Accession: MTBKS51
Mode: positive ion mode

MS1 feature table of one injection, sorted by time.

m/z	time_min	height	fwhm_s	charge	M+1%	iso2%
449.379	17.11	1.1e2	8	-	-	-
513.412	17.11	1.1e2	9	-	-	-
517.427	17.11	1.1e2	10	-	-	-
530.441	17.11	1.0e2	3	-	-	-
635.603	17.11	9.9e1	5	-	-	-
492.438	17.11	9.4e1	4	-	-	-
217.107	17.11	8.3e1	3	-	-	-
638.641	17.11	8.2e1	4	-	-	-
408.351	17.11	7.8e1	25	-	-	-
597.603	17.11	7.6e1	9	-	-	-
514.421	17.11	7.0e1	4	-	-	-
382.321	17.11	3.8e1	6	-	-	-
612.509	17.12	1.3e2	2	-	-	-
481.436	17.12	9.7e1	9	-	-	-
659.505	17.12	9.2e1	4	-	-	-
399.312	17.12	8.7e1	7	-	-	-
654.567	17.12	8.3e1	4	-	-	-
405.312	17.12	8.0e1	24	-	-	-
660.482	17.12	7.2e1	6	-	-	-
367.309	17.12	5.9e1	6	-	-	-
409.348	17.12	5.6e1	14	-	-	-
349.290	17.12	5.4e1	12	-	-	-
542.550	17.12	3.7e1	7	-	-	-
480.430	17.12	1.2e2	6	-	-	-
579.548	17.12	1.2e2	5	-	-	-
479.418	17.12	1.1e2	38	-	-	-
640.536	17.12	1.1e2	7	-	-	-
595.580	17.12	1.0e2	14	-	-	-
746.548	17.12	9.8e1	17	-	-	-
437.369	17.12	9.3e1	24	-	-	-
439.385	17.12	9.3e1	17	-	-	-
675.623	17.12	7.4e1	2	-	-	-
617.455	17.12	6.5e1	4	-	-	-
745.573	17.12	6.3e1	4	-	-	-
612.175	17.12	5.0e1	10	-	-	-
215.126	17.12	5.0e1	11	-	-	-
369.311	17.12	5.0e1	6	-	-	-
452.397	17.13	1.3e2	59	-	-	-
540.534	17.13	1.2e2	20	-	-	-
657.546	17.13	1.1e2	21	-	-	-
559.474	17.13	1.0e2	4	-	-	-
475.385	17.13	1.0e2	28	-	-	-
313.231	17.13	7.4e1	14	-	-	-
702.671	17.13	7.2e1	17	-	-	-
659.610	17.13	6.1e1	5	-	-	-
569.580	17.13	5.5e1	5	-	-	-
570.584	17.13	5.4e1	4	-	-	-
322.289	17.13	5.0e1	4	-	-	-
703.529	17.14	1.1e2	4	-	-	-
696.607	17.14	1.0e2	10	-	-	-
455.382	17.14	9.9e1	3	-	-	-
541.436	17.14	9.2e1	9	-	-	-
692.662	17.14	8.0e1	7	-	-	-
716.546	17.14	6.4e1	4	-	-	-
870.695	17.14	4.5e1	11	-	-	-
521.461	17.15	1.2e2	6	-	-	-
627.524	17.15	1.1e2	16	-	-	-
553.533	17.15	1.1e2	21	-	-	-
643.551	17.15	1.1e2	4	-	-	-
617.557	17.15	1.0e2	5	-	-	-
530.446	17.15	1.0e2	4	-	-	-
492.432	17.15	9.5e1	4	-	-	-
611.501	17.15	9.0e1	8	-	-	-
704.660	17.15	7.9e1	5	-	-	-
498.490	17.15	7.1e1	5	-	-	-
354.280	17.15	5.5e1	6	-	-	-
291.248	17.15	4.7e1	4	-	-	-
229.143	17.15	4.4e1	6	-	-	-
527.536	17.15	3.8e1	3	-	-	-
698.595	17.16	1.3e2	13	-	-	-
507.447	17.16	1.2e2	32	-	-	-
561.486	17.16	1.2e2	4	-	-	-
607.577	17.16	1.1e2	5	-	-	-
714.603	17.16	1.1e2	5	-	-	-
568.466	17.16	1.0e2	12	-	-	-
394.331	17.16	8.8e1	6	-	-	-
685.571	17.16	7.9e1	4	-	-	-
425.372	17.16	7.7e1	4	-	-	-
313.234	17.16	7.3e1	8	-	-	-
771.568	17.16	7.0e1	7	-	-	-
625.618	17.16	6.1e1	5	-	-	-
358.262	17.16	4.6e1	5	-	-	-
514.525	17.16	3.4e1	5	-	-	-
587.491	17.17	1.3e2	11	-	-	-
509.468	17.17	1.1e2	5	-	-	-
504.440	17.17	9.4e1	4	-	-	-
486.396	17.17	6.2e1	6	-	-	-
525.403	17.17	5.3e1	4	-	-	-
448.373	17.17	5.1e1	3	-	-	-
611.176	17.17	5.0e1	11	-	-	-
444.334	17.17	4.5e1	6	-	-	-
366.316	17.17	1.2e2	56	-	-	-
599.490	17.17	1.1e2	14	-	-	-
459.337	17.17	1.0e2	4	-	-	-
517.431	17.17	1.0e2	6	-	-	-
575.507	17.17	1.0e2	5	-	-	-
775.538	17.17	9.6e1	4	-	-	-
453.398	17.17	9.2e1	25	-	-	-
683.568	17.17	8.7e1	7	-	-	-
476.404	17.17	7.7e1	18	-	-	-
533.357	17.17	7.6e1	12	-	-	-
713.611	17.17	7.0e1	4	-	-	-
761.563	17.17	5.2e1	4	-	-	-
588.534	17.18	1.2e2	9	-	-	-
505.430	17.18	1.2e2	13	-	-	-
692.674	17.18	7.8e1	3	-	-	-
733.527	17.18	6.8e1	5	-	-	-
355.284	17.18	5.1e1	12	-	-	-
484.477	17.18	4.8e1	7	-	-	-
377.316	17.18	4.0e1	6	-	-	-
605.559	17.19	1.2e2	8	-	-	-
626.550	17.19	1.2e2	5	-	-	-
616.461	17.19	1.1e2	12	-	-	-
558.469	17.19	1.0e2	4	-	-	-
715.558	17.19	5.2e1	4	-	-	-
724.627	17.19	4.8e1	6	-	-	-
742.598	17.19	4.5e1	3	-	-	-
182.190	17.19	4.3e1	4	-	-	-
382.323	17.19	3.8e1	4	-	-	-
898.728	17.19	3.7e1	5	-	-	-
629.533	17.20	1.1e2	3	-	-	-
430.316	17.20	3.8e1	5	-	-	-
195.123	17.20	3.6e1	5	-	-	-
630.578	17.21	1.1e2	9	-	-	-
680.467	17.21	1.1e2	8	-	-	-
747.522	17.21	1.1e2	4	-	-	-
690.659	17.21	9.2e1	3	-	-	-
649.611	17.21	9.1e1	6	-	-	-
609.594	17.21	9.0e1	5	-	-	-
540.434	17.21	8.5e1	17	-	-	-
569.457	17.21	7.3e1	4	-	-	-
666.659	17.21	6.7e1	5	-	-	-
498.498	17.21	5.9e1	4	-	-	-
585.489	17.22	1.0e2	3	-	-	-
544.457	17.22	9.8e1	12	-	-	-
555.445	17.22	9.6e1	25	-	-	-
596.495	17.22	8.9e1	5	-	-	-
539.514	17.22	8.9e1	4	-	-	-
736.528	17.22	7.7e1	4	-	-	-
675.635	17.22	6.1e1	4	-	-	-
790.561	17.22	5.8e1	2	-	-	-
716.684	17.22	5.7e1	5	-	-	-
772.574	17.22	5.3e1	4	-	-	-
570.584	17.22	5.2e1	3	-	-	-
782.660	17.22	4.9e1	4	-	-	-
418.323	17.22	3.4e1	7	-	-	-
624.617	17.23	1.1e2	10	-	-	-
451.386	17.23	1.1e2	7	-	-	-
393.313	17.23	9.5e1	15	-	-	-
685.427	17.23	9.2e1	8	-	-	-
464.401	17.23	8.3e1	4	-	-	-
660.486	17.23	7.5e1	4	-	-	-
694.675	17.23	6.5e1	4	-	-	-
759.196	17.23	4.5e1	5	-	-	-
412.365	17.23	3.7e1	5	-	-	-
523.483	17.23	1.2e2	16	-	-	-
613.513	17.23	1.1e2	10	-	-	-
633.587	17.23	9.8e1	5	-	-	-
647.599	17.23	9.6e1	4	-	-	-
488.395	17.23	7.4e1	4	-	-	-
581.458	17.23	7.0e1	6	-	-	-
705.506	17.23	6.6e1	3	-	-	-
354.288	17.23	6.1e1	7	-	-	-
352.301	17.23	5.2e1	6	-	-	-
368.299	17.23	4.8e1	3	-	-	-
331.207	17.23	3.3e1	9	-	-	-
459.343	17.24	1.3e2	6	-	-	-
676.649	17.24	1.1e2	11	-	-	-
493.430	17.24	1.1e2	24	-	-	-
512.398	17.24	1.1e2	3	-	-	-
643.538	17.24	1.0e2	5	-	-	-
467.416	17.24	9.8e1	3	-	-	-
661.619	17.24	8.3e1	3	-	-	-
462.386	17.24	6.4e1	7	-	-	-
457.342	17.24	5.7e1	10	-	-	-
409.341	17.24	5.7e1	5	-	-	-
406.319	17.24	3.8e1	4	-	-	-
546.476	17.25	1.2e2	5	-	-	-
335.276	17.25	1.2e2	103	-	-	-
521.467	17.25	1.2e2	16	-	-	-
569.465	17.25	1.0e2	3	-	-	-
659.507	17.25	9.3e1	3	-	-	-
394.339	17.25	8.4e1	15	-	-	-
725.597	17.25	7.6e1	4	-	-	-
754.627	17.25	7.5e1	6	-	-	-
425.361	17.25	7.2e1	4	-	-	-
397.330	17.25	6.7e1	7	-	-	-
597.598	17.25	6.4e1	5	-	-	-
583.589	17.25	6.1e1	8	-	-	-
703.670	17.25	5.2e1	5	-	-	-
456.439	17.25	3.8e1	7	-	-	-
537.491	17.26	1.2e2	6	-	-	-
654.564	17.26	1.1e2	4	-	-	-
664.653	17.26	9.7e1	3	-	-	-
420.334	17.26	8.6e1	9	-	-	-
408.351	17.26	8.3e1	7	-	-	-
425.367	17.26	8.1e1	4	-	-	-
402.285	17.26	5.3e1	4	-	-	-
444.332	17.26	4.7e1	4	-	-	-
542.551	17.26	4.4e1	3	-	-	-
